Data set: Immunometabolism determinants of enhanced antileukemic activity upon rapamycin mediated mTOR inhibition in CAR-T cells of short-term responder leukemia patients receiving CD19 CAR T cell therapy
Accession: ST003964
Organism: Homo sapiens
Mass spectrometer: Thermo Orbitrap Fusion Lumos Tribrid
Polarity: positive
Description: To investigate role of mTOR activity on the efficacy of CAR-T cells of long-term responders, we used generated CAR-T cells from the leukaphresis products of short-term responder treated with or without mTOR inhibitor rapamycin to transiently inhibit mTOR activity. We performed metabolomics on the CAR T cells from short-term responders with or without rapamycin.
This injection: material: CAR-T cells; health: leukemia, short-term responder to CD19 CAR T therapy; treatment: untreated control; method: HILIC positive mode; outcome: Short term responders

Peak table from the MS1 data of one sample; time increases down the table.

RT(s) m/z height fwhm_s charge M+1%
377 118.032 1.9e5 21 - -
377 693.527 1.4e5 18 - -
377 165.091 1.3e5 50 - -
377 97.076 6.3e5 13 - -
377 704.556 4.8e5 17 1 62
377 111.080 2.1e5 92 - -
377 184.108 1.4e5 58 - -
377 150.112 1.2e5 19 - -
378 90.055 6.4e5 26 - -
378 665.461 1.4e5 79 - -
378 72.044 1.3e5 30 - -
378 209.117 1.2e5 25 - -
378 665.531 2.8e5 14 - -
378 212.164 1.5e5 46 - -
378 82.728 1.2e5 21 - -
379 168.113 1.4e5 15 - -
380 81.045 7.6e5 3 - -
380 177.139 5.1e5 48 - -
380 247.094 2.1e5 85 - -
380 128.107 1.6e5 25 - -
380 82.952 1.4e5 21 - -
380 220.170 1.8e5 18 - -
380 108.081 1.6e5 20 - -
381 121.966 1.2e6 5 - -
381 603.535 8.8e5 18 1 40
381 749.579 2.2e5 9 - -
381 102.123 2.2e5 11 - -
382 605.550 1.3e6 22 1 43
382 100.076 6.9e5 5 - -
382 445.120 1.3e5 33 - -
383 563.540 1.8e5 11 - -
383 165.139 1.7e5 57 - -
383 208.999 1.6e5 51 - -
383 601.519 1.4e5 17 - -
383 140.046 1.2e5 28 - -
383 96.044 1.2e5 68 - -
384 742.538 1.0e6 22 1 46
384 678.507 5.9e5 12 1 43
384 103.134 1.4e5 6 - -
384 205.004 1.4e5 27 - -
384 336.202 1.5e5 77 - -
384 81.070 1.4e5 58 - -
385 81.045 8.0e5 4 - -
385 113.060 1.3e5 67 - -
385 607.558 1.8e5 17 - -
386 121.966 1.2e6 3 - -
386 128.082 1.5e5 59 - -
387 75.100 7.6e5 9 - -
387 74.098 5.1e5 9 - -
387 144.989 5.0e5 21 - -
387 144.985 4.1e5 5 - -
387 102.124 3.7e5 5 - -
387 106.086 3.5e5 47 - -
387 217.105 2.2e5 21 - -
388 144.989 3.7e5 11 - -
388 681.484 1.5e5 44 - -
388 706.570 1.3e5 14 - -
389 136.062 7.4e5 85 - -
389 81.045 7.2e5 4 - -
389 168.983 1.8e5 38 - -
389 392.228 1.3e5 31 - -
389 139.050 1.2e5 54 - -
389 736.543 1.2e5 10 - -
390 113.046 3.5e5 72 - -
391 146.987 1.5e5 24 - -
391 230.004 1.3e5 41 - -
391 111.055 1.4e6 13 - -
391 103.134 1.6e5 5 - -
391 591.535 1.4e5 13 - -
391 105.070 1.2e5 38 - -
392 121.966 1.2e6 14 - -
393 432.238 1.2e5 31 - -
393 81.045 6.9e5 3 - -
393 647.459 6.3e5 81 - -
393 103.125 2.0e5 44 - -
393 730.538 2.0e5 25 - -
394 270.243 1.3e5 6 - -
394 252.014 1.3e5 4 - -
394 200.128 1.2e5 49 - -
395 577.519 7.6e5 19 1 46
395 212.128 1.2e5 45 - -
395 648.462 3.3e5 46 - -
395 102.124 2.7e5 5 - -
395 746.607 1.2e5 9 - -
395 254.175 1.2e5 35 - -
396 100.076 6.7e5 18 - -
396 290.160 1.9e5 23 - -
396 120.081 1.2e6 20 - -
396 97.076 6.6e5 12 - -
396 454.426 2.2e5 24 - -
397 152.047 1.8e5 60 - -
397 716.522 9.2e5 19 - -
397 293.175 1.2e5 30 - -
398 105.954 5.7e5 62 - -
399 118.123 5.6e5 49 - -
399 162.066 2.4e5 57 - -
400 129.102 3.3e5 25 - -
400 111.092 2.9e5 75 - -
400 736.543 1.3e5 22 - -
400 147.055 1.2e5 51 - -
400 148.097 6.4e5 124 - -
400 717.526 3.3e5 19 - -
400 254.024 1.3e5 14 - -
401 97.076 6.1e5 5 - -
401 209.117 1.7e5 8 - -
401 169.097 1.2e5 45 - -
401 110.021 1.2e5 57 - -
402 253.118 1.4e5 30 - -
402 242.284 1.3e5 59 - -
402 120.081 1.4e6 6 - -
402 81.045 7.0e5 3 - -
402 721.554 1.8e5 19 - -
402 169.086 1.5e5 36 - -
402 678.542 1.2e5 12 - -
402 426.394 1.2e5 14 - -
403 121.966 1.1e6 4 - -
403 88.112 3.5e5 19 - -
403 522.597 1.2e5 11 - -
404 111.055 1.4e6 36 - -
404 75.100 9.5e5 5 - -
404 139.123 8.2e5 17 - -
404 102.124 2.3e5 7 - -
404 397.963 1.6e5 44 - -
404 575.503 1.5e5 21 - -
405 97.065 3.6e5 92 - -
405 125.090 1.9e5 22 - -
406 87.092 2.8e5 47 - -
406 118.123 1.0e6 8 - -
406 121.966 9.2e5 2 - -
407 211.993 2.5e5 33 - -
407 163.123 1.9e5 41 - -
407 256.176 1.7e5 26 - -
407 169.966 1.5e5 20 - -
407 211.144 1.2e5 47 - -
407 112.039 2.9e5 60 - -
407 704.522 1.8e5 21 - -
407 165.983 1.4e5 36 - -
408 364.142 2.5e5 37 - -
409 97.076 6.3e5 8 - -
409 570.457 1.4e5 26 - -
409 178.071 7.0e5 66 - -
409 186.993 2.2e5 25 - -
409 117.066 2.0e5 33 - -
409 388.254 1.6e5 50 - -
409 137.096 1.5e5 70 - -
409 99.044 1.5e5 18 - -
409 334.186 1.3e5 52 - -
410 139.123 7.8e5 4 - -
410 102.123 2.6e5 4 - -
410 690.507 4.6e5 21 - -
410 549.487 1.7e5 10 - -
411 121.966 1.1e6 5 - -
411 262.086 2.0e5 16 - -
411 270.145 1.9e5 31 - -
411 123.055 1.4e5 83 - -
412 691.510 2.3e5 14 - -
413 228.020 1.0e6 106 - -
413 102.131 7.9e5 29 - -
413 81.045 7.9e5 12 - -
413 139.123 7.4e5 2 - -
413 144.989 3.2e5 16 - -
413 210.009 3.1e5 74 - -
413 84.064 1.6e5 6 - -
413 187.957 1.6e5 9 - -
413 164.057 1.4e5 16 - -
413 103.134 1.3e5 5 - -
413 97.076 6.0e5 10 - -
413 311.186 2.5e5 72 - -
413 689.559 1.5e5 9 - -
414 121.966 1.2e6 5 - -
414 147.984 7.3e5 34 - -
414 123.964 6.1e5 33 - -
414 271.014 4.6e5 58 - -
414 268.923 4.2e5 17 - -
414 144.989 3.1e5 12 - -
414 146.987 1.4e5 12 - -
414 144.991 1.3e5 3 - -
414 290.106 1.2e5 67 - -
414 312.156 1.2e5 52 - -
414 129.102 6.1e5 12 - -
414 95.060 4.2e5 56 - -
414 100.039 1.4e5 44 - -
414 137.071 1.4e5 59 - -
414 143.082 1.3e5 30 - -
415 87.055 5.0e5 3 - -
415 102.091 3.6e5 136 - -
416 139.123 7.7e5 11 - -
416 692.522 3.9e5 13 1 45
416 337.143 2.2e5 47 - -
416 346.132 1.9e5 48 - -
416 72.081 1.3e5 56 - -
416 135.080 1.2e5 21 - -
417 86.060 1.4e6 9 - -
417 88.076 5.2e5 3 - -
417 290.269 2.6e5 18 - -
417 196.181 1.4e5 51 - -
417 102.134 1.4e5 6 - -
417 247.167 1.1e6 25 1 15
417 136.095 5.7e5 3 - -
417 102.131 5.3e5 26 - -
417 74.098 4.5e5 10 - -
417 114.066 2.6e5 21 - -
417 141.066 2.0e5 18 - -
418 134.096 1.7e5 28 - -
418 304.300 1.3e5 78 - -
418 88.050 1.2e6 3 - -
418 99.092 1.6e5 18 - -
419 160.080 1.4e5 18 - -
419 128.071 1.3e5 25 - -
420 813.684 9.9e5 15 1 49
420 705.587 8.1e5 26 1 46
420 815.698 5.7e5 27 1 52
420 137.107 5.1e5 19 - -
420 101.107 4.4e5 31 - -
420 102.124 2.2e5 6 - -
420 136.095 1.3e6 3 - -
420 129.102 9.8e5 6 1 10
421 159.076 1.5e6 28 - -
421 121.966 1.2e6 7 - -
421 196.144 3.2e5 30 - -
421 787.668 2.9e5 12 1 46
421 193.006 1.3e5 33 - -
421 257.303 1.2e5 53 - -
421 94.065 1.2e5 45 - -
421 90.091 2.3e5 11 - -
421 186.160 1.4e5 19 - -
421 85.076 1.4e5 16 - -
422 73.076 5.3e5 19 - -
422 110.060 1.6e5 16 - -
422 123.092 1.5e5 52 - -
422 102.135 1.4e5 6 - -
422 127.098 1.2e5 8 - -
423 127.087 4.5e5 16 - -
423 210.160 2.4e5 21 - -
423 145.097 1.7e5 32 - -
423 229.020 1.2e5 36 - -
423 88.076 1.1e6 7 - -
423 86.096 7.5e5 4 - -
423 115.087 5.6e5 8 - -
423 74.098 2.7e5 5 - -
423 197.165 1.7e5 12 - -
423 333.335 1.3e5 46 - -
424 182.165 4.0e5 24 - -
424 170.129 3.9e5 8 - -
424 75.055 2.1e5 8 - -
424 106.065 1.8e5 13 - -
424 546.488 1.6e5 8 - -
424 731.606 1.4e5 34 - -
424 126.055 1.3e5 17 - -
424 137.098 1.3e5 11 - -
424 401.207 1.2e5 9 - -
424 81.045 7.3e5 6 - -
424 156.113 6.3e5 80 - -
424 701.559 2.1e5 23 1 38
424 140.126 1.3e5 33 - -
424 226.082 1.3e5 22 - -
425 86.096 8.1e5 5 - -
425 776.579 1.2e5 12 - -
426 121.966 8.2e5 7 - -
426 103.955 7.2e5 9 - -
426 144.989 2.0e5 8 - -
427 139.123 6.6e5 9 - -
427 102.131 3.9e5 19 - -
427 122.081 2.4e5 78 - -
427 675.543 2.5e5 30 - -
428 689.559 1.3e5 25 - -
428 120.081 1.5e6 2 - -
428 232.998 3.9e5 27 - -
429 432.280 1.3e5 81 - -
430 88.051 9.5e5 7 - -
430 120.081 1.2e6 8 - -
430 111.055 5.6e5 2 - -
431 88.076 5.4e5 2 - -
432 197.001 1.3e5 33 - -
433 111.055 5.4e5 4 - -
433 124.087 1.3e6 2 - -
433 88.076 6.1e5 3 - -
433 86.060 5.1e5 7 - -
433 97.076 3.7e5 24 - -
433 241.097 1.4e5 35 - -
434 103.955 4.1e5 12 - -
434 312.363 1.3e5 60 - -
434 139.123 6.0e5 4 - -
435 122.096 1.5e6 16 - -
435 105.066 1.3e6 10 - -
435 119.126 5.2e5 16 - -
436 124.087 1.1e6 3 - -
436 360.362 1.6e5 56 - -
436 102.124 1.5e5 5 - -
436 512.415 1.3e5 11 - -
437 332.331 4.0e5 304 - -
437 88.051 7.9e5 8 - -
437 111.055 4.6e5 8 - -
437 100.112 2.9e5 84 - -
438 81.045 8.2e5 10 - -
438 102.132 2.4e5 15 - -
438 203.220 1.5e5 57 - -
439 286.073 2.0e5 36 - -
440 163.968 6.2e5 27 - -
440 214.988 4.6e5 35 - -
440 165.965 3.6e5 29 - -
440 199.999 1.9e5 38 - -
440 277.060 1.3e5 21 - -
440 202.217 9.1e5 306 - -
440 206.992 3.0e5 27 - -
440 443.305 1.3e5 18 - -
441 81.045 7.2e5 5 - -
441 473.265 2.3e5 67 1 30
441 162.969 3.4e5 40 - -
442 256.300 4.6e5 87 - -
442 95.060 3.6e5 5 - -
442 235.238 2.4e5 14 - -
442 208.991 2.2e5 23 - -
442 183.062 1.3e5 31 - -
442 537.879 1.2e5 30 - -
443 86.096 1.5e6 34 - -
443 157.975 6.4e5 46 - -
443 165.051 5.4e5 40 - -
443 204.995 5.3e5 30 - -
443 203.996 2.0e5 40 - -
443 203.971 1.6e5 36 - -
443 154.977 1.2e5 43 - -
444 141.983 3.2e5 35 - -
445 139.988 8.7e5 39 - -
445 167.964 2.3e5 26 - -
446 124.087 8.6e5 3 - -
446 81.045 7.5e5 5 - -
447 162.009 1.3e6 72 - -
447 159.970 2.7e5 34 - -
447 175.985 1.7e5 36 - -
447 204.020 1.5e5 41 - -
448 202.000 2.0e5 15 - -
448 164.967 1.5e5 38 - -
448 201.976 4.6e5 35 - -
448 487.014 1.5e5 63 - -
449 119.126 6.7e5 13 - -
449 184.003 4.7e5 41 - -
449 722.510 3.3e5 87 - -
449 457.304 1.5e5 36 - -
449 218.212 1.2e5 34 - -
450 124.087 9.5e5 9 - -
450 81.045 7.7e5 7 - -
450 173.033 5.3e5 30 - -
450 481.400 3.2e5 20 - -
450 202.994 3.1e5 28 - -
450 240.047 2.2e5 14 - -
450 154.005 1.4e5 44 - -
451 216.028 6.2e5 54 - -
451 238.049 3.9e5 33 - -
451 237.047 1.8e5 28 - -
452 197.033 1.9e5 28 - -
452 156.007 3.3e5 30 - -
453 759.564 3.6e5 9 1 37
453 200.005 3.2e5 40 - -
453 291.108 2.4e5 32 - -
453 176.997 1.2e5 39 - -
453 742.537 1.2e5 23 - -
454 175.001 3.1e5 55 - -
454 182.032 1.6e5 33 - -
454 158.002 1.6e5 24 - -
454 199.039 1.2e5 16 - -
454 261.078 1.7e5 85 - -
455 235.050 1.2e6 31 1 6
455 122.096 7.1e5 3 - -
455 158.012 3.9e5 77 - -
455 218.023 2.8e5 48 - -
455 524.371 3.9e5 40 - -
455 214.060 2.5e5 30 - -
456 175.029 2.1e5 28 - -
456 241.705 2.2e5 19 - -
457 157.170 2.8e5 78 - -
457 234.058 1.9e5 31 - -
458 81.045 7.3e5 7 1 7
458 122.096 5.9e5 10 - -
458 123.080 1.9e5 26 - -
459 241.204 5.7e5 22 - -
460 95.060 3.6e5 15 - -
463 139.123 4.7e5 28 - -
463 92.037 3.4e5 17 - -
463 117.113 2.6e5 50 - -
465 86.096 1.2e6 21 - -
467 426.358 2.2e5 7 1 40
467 103.131 3.8e5 23 - -
467 277.191 3.7e5 36 - -
467 200.023 3.3e5 81 - -
468 164.007 5.4e5 68 - -
468 119.126 4.9e5 4 - -
469 817.709 4.4e5 14 1 38
469 146.165 1.8e5 42 - -
470 101.107 3.1e5 21 - -
471 789.683 3.3e5 6 1 41
472 95.060 3.8e5 8 - -
473 120.081 3.3e5 16 - -
474 400.342 2.4e5 5 1 36
475 130.159 1.2e6 11 - -
475 124.087 5.6e5 8 - -
475 180.039 1.8e5 52 - -
475 504.041 1.5e5 46 - -
475 554.287 1.5e5 5 - -
476 122.096 4.1e5 32 - -
